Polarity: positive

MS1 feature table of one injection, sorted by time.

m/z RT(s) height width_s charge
144.973 604 5.1e0 7 -
155.977 604 5.1e0 4 -
102.508 604 3.0e0 5 -
121.100 604 2.0e0 6 -
130.007 604 1.3e1 5 -
147.966 604 8.1e0 3 -
101.507 604 6.2e0 4 -
199.182 604 3.0e0 5 -
151.977 605 3.0e0 3 -
112.520 605 1.5e1 6 -
434.730 605 2.0e0 4 -
159.968 606 1.5e1 6 -
253.914 606 5.1e0 3 -
248.880 606 2.0e0 5 -
184.988 606 2.4e1 8 -
117.967 606 8.2e0 6 -
102.011 607 5.1e0 5 -
143.037 607 4.1e0 3 -
313.917 607 3.0e0 6 -
114.079 607 2.0e0 8 -
100.509 607 3.0e1 43 -
502.280 607 3.0e0 5 -
115.965 608 2.3e1 6 -
112.962 608 1.5e1 8 -
130.003 608 7.1e0 6 -
130.024 608 5.1e0 4 -
201.981 608 4.1e0 4 -
140.995 608 1.1e1 4 -
142.998 609 4.1e0 3 -
313.917 609 3.0e0 6 -
195.123 610 3.0e0 4 -
694.401 610 3.8e1 5 -
659.365 610 3.5e1 11 -
143.960 610 2.4e1 14 -
101.070 610 1.3e1 3 -
140.959 610 8.3e0 3 -
137.963 610 5.4e0 4 -
111.121 610 4.1e0 6 -
366.152 611 2.1e1 8 -
368.640 611 8.1e0 5 -
368.149 611 2.0e1 7 -
660.361 611 1.7e1 8 -
367.152 612 3.3e1 6 -
155.984 612 4.1e0 5 -
232.929 612 2.0e0 4 -
730.287 612 3.6e1 9 -
366.639 612 9.4e0 4 -
109.973 612 3.0e0 5 -
202.972 612 2.0e0 4 -
497.314 613 3.6e1 6 -
370.833 613 3.0e0 4 -
111.520 613 2.8e1 35 -
149.959 614 5.3e0 4 -
767.310 614 2.0e0 4 -
171.150 614 4.1e0 7 -
515.329 615 1.0e1 4 -
101.006 615 5.1e0 5 -
208.946 615 4.1e0 4 -
111.687 615 3.0e0 3 -
115.966 616 2.6e1 14 -
184.991 616 2.0e1 8 -
301.865 616 2.0e0 3 -
110.519 617 1.2e1 4 -
125.974 617 5.1e0 4 -
131.972 617 5.1e0 5 -
109.027 617 4.1e0 5 -
145.934 618 1.1e1 4 -
101.506 618 6.1e0 7 -
103.960 618 3.0e0 3 -
109.964 618 2.0e0 4 -
202.961 618 2.0e0 5 -
140.957 618 1.0e1 8 -
101.010 618 8.1e0 4 -
142.991 618 6.1e0 4 -
160.960 618 3.0e0 4 -
135.115 618 3.0e0 3 -
199.987 619 7.1e0 4 -
101.963 619 2.0e0 6 -
112.520 619 1.3e1 10 -
113.017 619 1.3e1 5 -
346.292 619 6.1e0 4 -
154.984 620 1.7e1 5 -
368.134 620 8.1e0 3 -
128.950 621 3.4e1 9 -
730.273 621 2.4e1 4 -
366.154 621 1.6e1 5 -
477.279 621 1.0e1 6 -
256.914 621 6.1e0 5 -
366.648 621 4.3e0 3 -
145.956 621 1.1e1 19 -
111.913 622 3.0e0 4 -
153.005 622 5.1e0 3 -
139.985 623 2.9e1 7 -
140.996 623 1.2e1 5 -
149.949 623 4.1e0 9 -
146.977 624 3.0e0 3 -
519.328 624 3.4e1 4 -
199.991 624 4.1e0 6 -
366.640 625 1.0e1 7 -
130.004 625 6.1e0 4 -
497.317 626 3.1e1 4 -
703.325 626 5.1e0 7 -
368.148 626 2.9e1 3 -
113.014 626 1.6e1 4 -
147.968 626 5.1e0 4 -
261.223 627 3.6e1 6 -
700.356 627 2.5e1 4 -
701.347 627 2.0e1 4 -
595.282 627 1.4e1 4 -
110.517 627 6.1e0 5 -
184.987 627 2.8e1 4 -
127.968 627 3.0e0 4 -
241.888 628 2.6e1 12 -
734.310 628 8.1e0 4 -
100.007 628 7.1e0 5 -
204.965 628 4.1e0 5 -
143.960 629 2.6e1 9 -
154.990 629 1.7e1 5 -
185.979 629 4.1e0 6 -
243.882 630 9.8e0 12 -
659.364 630 3.5e1 10 -
368.140 630 2.4e1 7 -
477.286 630 2.2e1 5 -
733.293 630 2.0e1 6 -
165.986 630 1.0e1 4 -
101.010 630 7.1e0 5 -
100.014 630 7.1e0 5 -
102.124 630 4.1e0 4 -
497.311 631 3.4e1 5 -
366.144 631 2.6e1 5 -
677.376 631 2.2e1 9 -
130.005 631 1.1e1 5 -
335.259 631 3.5e1 8 -
705.341 631 1.5e1 4 -
159.965 631 1.3e1 5 -
659.350 632 2.4e1 4 -
139.987 632 2.2e1 3 -
382.291 632 4.1e0 4 -
163.994 632 5.1e0 4 -
477.277 633 2.5e1 7 -
368.646 633 9.1e0 3 -
184.988 633 2.3e1 4 -
137.965 633 5.1e0 5 -
705.362 633 4.1e0 4 -
112.086 633 3.0e0 4 -
571.245 634 1.0e1 5 -
181.122 634 5.6e0 4 -
182.977 634 1.8e1 7 -
112.961 634 1.4e1 3 -
140.963 634 1.2e1 4 -
130.972 635 3.3e1 7 -
100.508 635 2.4e1 2 -
367.140 635 2.0e1 4 -
734.288 635 5.1e0 3 -
115.968 636 2.0e1 9 -
117.960 636 1.3e1 4 -
126.972 636 6.1e0 3 -
517.326 636 3.0e0 4 -
492.277 637 1.3e1 4 -
187.970 637 6.1e0 3 -
154.988 637 2.0e1 7 -
158.003 637 1.9e1 19 -
244.881 637 4.1e0 7 -
368.146 638 1.2e1 3 -
515.327 638 8.1e0 3 -
101.508 638 6.8e0 3 -
154.994 639 1.7e1 5 -
366.146 639 1.3e1 4 -
102.031 639 7.2e0 4 -
102.092 639 4.1e0 4 -
100.011 639 1.1e1 2 -
110.520 639 7.1e0 5 -
111.985 640 2.0e1 5 -
112.519 640 1.2e1 6 -
733.264 640 5.1e0 4 -
102.097 641 4.1e0 2 -
272.890 641 3.0e0 6 -
111.400 641 2.0e0 5 -
569.266 641 5.1e0 3 -
100.960 641 3.0e0 4 -
159.966 642 1.5e1 3 -
306.883 642 3.0e0 7 -
947.188 642 2.0e0 4 -
497.323 642 1.6e1 5 -
149.954 643 4.3e0 4 -
113.016 644 1.8e1 4 -
102.022 644 7.7e0 5 -
705.329 644 5.1e0 7 -
354.274 644 2.6e1 3 -
262.226 644 5.1e0 7 -
146.986 644 4.9e0 5 -
102.131 645 8.1e0 7 -
126.964 645 6.1e0 3 -
184.986 645 3.4e1 6 -
128.949 645 2.8e1 4 -
112.959 645 1.2e1 6 -
142.991 646 1.3e1 3 -
240.889 646 3.7e0 4 -
130.968 646 3.6e1 34 -
699.359 646 3.1e1 9 -
